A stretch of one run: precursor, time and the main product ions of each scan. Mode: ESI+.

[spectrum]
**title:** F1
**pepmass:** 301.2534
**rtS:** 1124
peak_mz INTENSITY
301.2498 100.0
283.2464 71.9
189.1631 22.9
213.0602 16.2
283.2153 10.7
283.1444 8.0
153.0372 7.8
237.2000 7.3
145.0932 5.7
283.2719 5.3
255.2205 5.1
188.9966 4.4
135.1154 3.7
187.1455 3.3
283.1942 2.7
202.1159 2.3

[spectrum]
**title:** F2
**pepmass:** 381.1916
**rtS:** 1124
peak_mz INTENSITY
195.1382 100.0
381.1927 85.7
145.0516 35.5
193.1557 26.6
255.1579 15.7
237.1555 15.4
177.1242 13.2
317.2093 13.1
219.1400 11.7
317.2372 10.6
167.1360 8.7
137.0919 8.7
222.1392 6.7
139.0717 5.7
363.1981 5.5
305.2119 5.0
151.1476 4.7
149.1371 3.6
335.1509 3.5
127.0356 3.3
255.1680 3.1

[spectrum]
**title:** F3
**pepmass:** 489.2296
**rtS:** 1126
peak_mz INTENSITY
105.0698 100.0
443.0949 72.6
489.2366 45.8
441.0766 40.9
249.1170 23.7
119.0514 23.0
345.2141 21.7
323.0391 19.2
249.1016 18.5
441.1053 17.1
373.2533 14.7
247.0876 12.8
273.1255 12.6
263.0099 12.4
345.1961 11.8
219.1431 11.3
369.0566 9.8
249.0086 9.6
373.2747 8.8
461.1234 8.7
443.1350 8.6
133.0585 8.2
317.1889 7.3
194.9920 7.1
300.1958 7.0
471.3056 6.6
231.0186 6.2
355.2548 5.8
194.9868 5.7
299.1982 5.3
293.0871 5.2
129.0569 5.2
413.0932 5.2
273.1166 5.0
471.3347 4.4
443.1604 4.3

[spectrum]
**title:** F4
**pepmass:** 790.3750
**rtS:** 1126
peak_mz INTENSITY
387.1813 100.0
105.0709 54.0
267.1235 41.7
121.0641 20.4
147.0647 9.9
281.0995 7.0
403.1757 5.4
369.1689 4.6
409.1628 4.3
129.0518 4.0
410.1615 3.3
404.1788 3.3

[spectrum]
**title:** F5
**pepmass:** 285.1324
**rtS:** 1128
peak_mz INTENSITY
267.1897 100.0
165.0733 80.2
129.0571 79.2
147.0666 68.3
121.0641 63.3
285.1353 62.0
249.1849 29.0
227.1686 27.7
69.0341 27.4
231.1706 22.3
268.9857 20.1
169.0962 19.1
238.9732 18.9
161.1364 18.6
255.2138 15.6
249.2381 15.5
71.0872 14.4
111.0470 14.2
85.0274 13.5
267.2112 12.0
137.1287 11.5
201.1884 10.4
185.1312 10.0
99.0393 9.7
165.0949 9.4
163.0745 9.4
57.0752 9.2
250.1454 7.7
249.1946 7.7
243.8792 7.6
239.0627 7.6
239.1674 7.6
221.1250 5.5
239.1357 3.8
211.0951 3.6
211.1361 3.6

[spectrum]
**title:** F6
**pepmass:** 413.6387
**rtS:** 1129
peak_mz INTENSITY
105.0731 100.0
121.0647 91.1
260.0106 70.0
249.9979 62.9
261.0022 56.6
338.0400 52.7
173.9618 50.4
193.0842 39.8
199.9847 31.5
233.9932 31.1
247.0214 30.0
174.0292 29.4
320.0474 28.5
234.0100 26.8
395.2467 25.3
259.9978 23.1
302.0296 22.1
254.1353 20.3
393.0681 18.9
193.0016 17.7
336.0258 17.5
267.1245 15.6
249.1122 15.1
235.0106 14.6
123.1161 14.1
202.0979 13.6
200.9862 13.5
187.9730 13.1
381.0539 12.4
163.0726 12.2
321.0376 11.4
320.0197 11.4
238.0494 9.8
219.0138 9.4
93.0728 9.2
202.1110 9.1

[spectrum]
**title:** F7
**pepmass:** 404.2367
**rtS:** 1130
peak_mz INTENSITY
105.0708 100.0
387.1809 68.1
121.0650 49.3
267.1227 33.9
147.0657 18.3
129.0542 10.2
281.1020 3.0

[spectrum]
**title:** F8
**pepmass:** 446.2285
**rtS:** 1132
peak_mz INTENSITY
342.0189 100.0
341.0179 40.5
60.0584 16.0
147.0652 11.9
430.0994 8.4
430.1286 7.1
325.9833 6.5
446.2265 5.4
430.0826 4.9
341.0550 3.1

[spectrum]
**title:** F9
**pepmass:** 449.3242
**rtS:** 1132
peak_mz INTENSITY
393.0884 100.0
431.3139 41.5
337.0200 28.4
273.2194 21.6
449.3307 10.6
337.0369 9.1
298.1392 8.5
255.2119 8.3
345.0249 7.6
297.1317 7.3
413.2953 6.8
395.2879 6.6
355.2835 6.3
134.0650 6.2
133.0660 5.7
431.3458 4.9
373.2793 4.6
413.3157 4.5
393.1171 3.9
280.1235 3.7
344.0023 3.6
377.2819 3.6
308.1310 3.2
302.1693 3.2
444.1768 3.1
343.0166 3.1
413.2195 3.0

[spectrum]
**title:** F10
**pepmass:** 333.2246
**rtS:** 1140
peak_mz INTENSITY
113.0603 100.0
145.1221 31.4
287.2021 30.3
269.1924 23.1
315.1943 19.4
203.1663 19.0
261.2114 13.3
87.0806 12.1
208.1117 11.0
241.1965 10.1
280.2449 7.1
219.1413 6.7
315.1459 6.5
195.1080 6.4
280.2273 6.1
275.1771 6.0
153.1293 6.0
271.2151 6.0
175.0505 5.6
315.1007 5.4
315.2171 5.4
297.1927 4.7
269.2120 4.5
55.0206 4.3
279.1666 4.1
241.2145 3.8
59.0522 3.7
151.1147 3.7
195.1286 3.4
122.0787 3.4
189.1576 3.3
187.0832 3.3
69.0714 3.3
173.1035 3.2
157.0266 3.0
275.1092 3.0

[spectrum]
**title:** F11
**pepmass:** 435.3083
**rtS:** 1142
peak_mz INTENSITY
435.3067 100.0
60.0579 41.1
398.2393 38.9
376.2573 22.5
417.2747 8.9
376.2706 7.8

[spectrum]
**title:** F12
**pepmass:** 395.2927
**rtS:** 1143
peak_mz INTENSITY
378.2636 100.0
377.2653 5.1

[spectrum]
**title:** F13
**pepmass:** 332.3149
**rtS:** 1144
peak_mz INTENSITY
279.2324 100.0
332.3163 63.1
297.2426 12.1
261.2223 7.2
243.2106 3.7

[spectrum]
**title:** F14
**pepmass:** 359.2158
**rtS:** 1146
peak_mz INTENSITY
341.2104 100.0
323.1952 81.9
359.2159 70.1
271.2545 15.4
339.2050 9.9
271.2671 9.6
323.0320 8.0
239.1118 7.5
241.1199 6.5
323.0168 6.5
95.0877 4.7
227.1031 4.7
323.2271 4.5
253.1263 4.0
229.2142 3.9
337.2303 3.4
81.0656 3.4
321.1653 3.4
321.2115 3.4
301.1470 3.3
257.1128 3.0

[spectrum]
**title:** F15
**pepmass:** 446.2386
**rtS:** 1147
peak_mz INTENSITY
342.0162 100.0
341.0170 24.5
430.0819 16.7
60.0571 9.8
388.1939 9.6
325.9871 7.6
387.2121 6.0
446.2350 4.6
208.0346 4.4
332.1262 4.2
369.1738 4.2
353.2158 4.1
331.1253 4.0
359.0201 3.9
428.2986 3.6
148.0645 3.1

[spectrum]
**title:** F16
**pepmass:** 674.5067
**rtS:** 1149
peak_mz INTENSITY
117.0909 100.0
360.2178 82.7
175.1343 68.4
359.2181 67.3
233.1698 64.4
654.4778 42.3
59.0522 41.6
323.1991 34.1
582.4081 33.9
618.4357 32.3
654.4441 30.6
342.2123 30.5
341.2115 29.9
618.4083 28.0
288.2962 27.4
338.2395 23.3
353.2039 19.8
349.2572 18.4
324.1924 17.7
324.2174 17.7
618.4689 17.5
407.3010 17.0
291.2225 15.0
272.2938 14.5
600.4163 13.8
636.4583 13.3
331.1346 12.8
656.3590 10.8
654.5097 10.8
337.2360 10.3
316.3260 10.0
309.2249 9.9
291.2033 9.6
99.0837 8.4
371.1509 8.1
360.1823 8.0

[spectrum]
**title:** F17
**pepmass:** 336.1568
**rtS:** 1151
peak_mz INTENSITY
336.1572 100.0
136.0518 43.8
242.1383 12.0
202.1671 9.6
124.1113 6.4
272.2103 4.4
201.1626 3.6
123.1162 3.1
318.2156 2.7
248.1736 2.6
162.0680 2.1
218.1311 1.5

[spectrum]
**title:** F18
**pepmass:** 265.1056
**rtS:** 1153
peak_mz INTENSITY
217.1405 100.0
219.1559 89.8
245.1710 23.9
247.1877 20.9
91.0542 3.0

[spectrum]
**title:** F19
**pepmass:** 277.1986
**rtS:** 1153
peak_mz INTENSITY
217.1426 100.0
219.1552 45.9
117.0718 26.9
149.0870 9.3
91.0560 7.5
219.1726 6.6
221.1173 6.4
75.0276 6.4
188.9818 5.1
135.0620 4.7
231.1694 4.7
93.0423 4.6
135.1133 4.5
260.1999 4.0
149.1299 3.5
161.1349 3.1
157.0446 3.1

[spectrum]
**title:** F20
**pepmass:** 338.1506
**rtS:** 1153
peak_mz INTENSITY
138.0484 100.0
242.1445 34.0
320.2260 30.1
242.1336 22.9
124.1151 18.3
281.0601 17.0
303.2292 16.0
123.1164 14.7
220.1306 11.3
292.2177 10.5
297.1013 7.9
136.0447 5.3
164.0590 3.9

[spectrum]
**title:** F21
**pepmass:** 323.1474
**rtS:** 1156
peak_mz INTENSITY
323.1462 100.0
305.2172 7.5
287.2068 7.2
259.2041 6.5
305.1589 5.6
305.2669 5.5
153.1285 5.1
149.1238 4.5
305.2368 3.8
137.0910 3.1
203.1216 3.0
109.1044 2.8
265.2314 2.6
251.1306 2.5
241.1396 2.5
235.1518 2.4
305.2522 2.4
223.1459 2.4
305.1204 1.8
284.1944 1.8
265.1591 1.7
263.1710 1.7
251.1848 1.7
235.1810 1.6
193.0471 1.5
305.1961 1.4
159.1184 1.3
269.1519 0.9
265.2131 0.9
235.1669 0.8
231.1470 0.8

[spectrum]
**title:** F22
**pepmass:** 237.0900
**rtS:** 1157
peak_mz INTENSITY
219.1555 100.0
217.1397 75.9
191.0849 16.4
237.0911 15.4
209.0945 9.2
219.0784 4.3

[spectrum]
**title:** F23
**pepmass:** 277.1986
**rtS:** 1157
peak_mz INTENSITY
217.1410 100.0
219.1574 66.4
117.0723 32.1
259.2031 11.6
149.1444 7.9
259.1769 7.3
93.0350 5.9
189.1266 5.6
187.0933 5.4
235.1665 5.1
135.1119 5.1
75.0272 4.7
188.9786 4.2
107.0832 3.7
91.0586 3.4
135.0592 3.3
259.0626 3.3
219.1813 3.1

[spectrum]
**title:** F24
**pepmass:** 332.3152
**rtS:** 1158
peak_mz INTENSITY
332.3153 100.0
279.2307 50.1
297.2425 12.7
284.2932 6.5
261.2209 3.6
185.1151 2.4
270.2357 2.1
251.2328 1.9
122.0808 1.9
173.1348 1.8
195.1414 1.6

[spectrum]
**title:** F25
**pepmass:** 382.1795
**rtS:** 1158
peak_mz INTENSITY
382.1769 100.0
138.0495 40.4
124.1092 12.3
286.1717 9.5
123.1205 7.2
347.2301 4.3
347.2564 4.3
220.1327 3.4
364.1344 3.3
336.1067 3.3
164.0586 2.2
365.2835 2.2
136.0514 2.1
318.2031 2.1
137.0599 2.0
285.1582 2.0
286.1569 1.5

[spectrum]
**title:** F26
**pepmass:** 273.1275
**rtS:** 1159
peak_mz INTENSITY
273.1292 100.0
255.2108 25.5
149.1322 5.4
238.1761 5.2
135.1108 4.7
215.1809 3.3
255.1776 2.8
203.1707 1.9
217.2014 1.3
185.0705 1.2
147.1095 1.1
145.1057 1.1

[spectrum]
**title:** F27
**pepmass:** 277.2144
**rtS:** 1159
peak_mz INTENSITY
277.2131 100.0
217.1411 81.8
219.1581 51.2
117.0739 27.0
259.2074 11.6
133.1022 6.3
221.1241 5.8
207.1387 5.6
235.1743 5.5
75.0280 5.1
259.1830 5.0
91.0533 4.2
241.1881 3.9
159.1174 3.7
161.1333 3.6
135.0791 3.5
237.1690 2.9
149.0228 2.7
149.0825 2.5

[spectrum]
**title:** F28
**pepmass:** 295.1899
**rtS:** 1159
peak_mz INTENSITY
295.1935 100.0
221.1173 93.1
277.2169 62.8
239.1247 25.9
175.1124 18.2
193.1221 13.9
203.1005 11.0
249.1886 10.3
277.1851 9.9
85.0308 7.9
259.2006 7.7
135.1134 7.4
151.1114 7.3
139.1082 6.0
121.1049 6.0
165.1309 5.9
207.1401 5.7
179.1090 5.5
171.1012 5.4
195.1733 5.1
147.1131 4.8
139.1216 4.7
267.1960 4.6
217.2063 4.4
95.0896 3.7
159.1202 3.5
133.0998 3.2
259.2193 3.2
241.1980 3.1
175.1401 3.1
93.0730 3.0
231.1726 3.0
161.1374 2.9

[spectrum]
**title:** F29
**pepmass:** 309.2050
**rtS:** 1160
peak_mz INTENSITY
291.1945 100.0
221.1556 53.3
219.1414 28.7
165.0904 18.1
273.1782 17.6
245.2231 13.7
220.1639 12.9
175.1534 12.2
263.2092 11.0
203.1092 8.3
267.2124 7.1
179.1059 6.5
266.2064 6.3
258.8943 6.2
251.1955 6.1
123.0791 5.9
221.0649 5.8
218.1483 5.7
127.0414 5.5
153.0921 5.4
291.2355 5.0
157.1035 4.9
272.8799 4.8
267.2031 4.8
145.0938 4.7
245.1955 4.5
137.1039 4.5
203.1826 4.1
195.1037 4.1
193.1620 4.0
159.1154 3.7
291.1284 3.3
273.2278 3.2
258.8648 3.1
251.0927 3.1

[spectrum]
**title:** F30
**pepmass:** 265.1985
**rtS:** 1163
peak_mz INTENSITY
217.1396 100.0
219.1575 87.3
245.1708 29.5
265.1983 27.7
247.1868 17.4
91.0549 3.6

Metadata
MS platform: TripleTOF 5600
Method: TripleTOF 5600+ positive, Phenyl-Hexyl nanoLC
Run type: pooled QC
Data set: Untargeted Metabolomics of cell-free extracts from Aspergillus sydowii grown under low- and high-salt conditions
Accession: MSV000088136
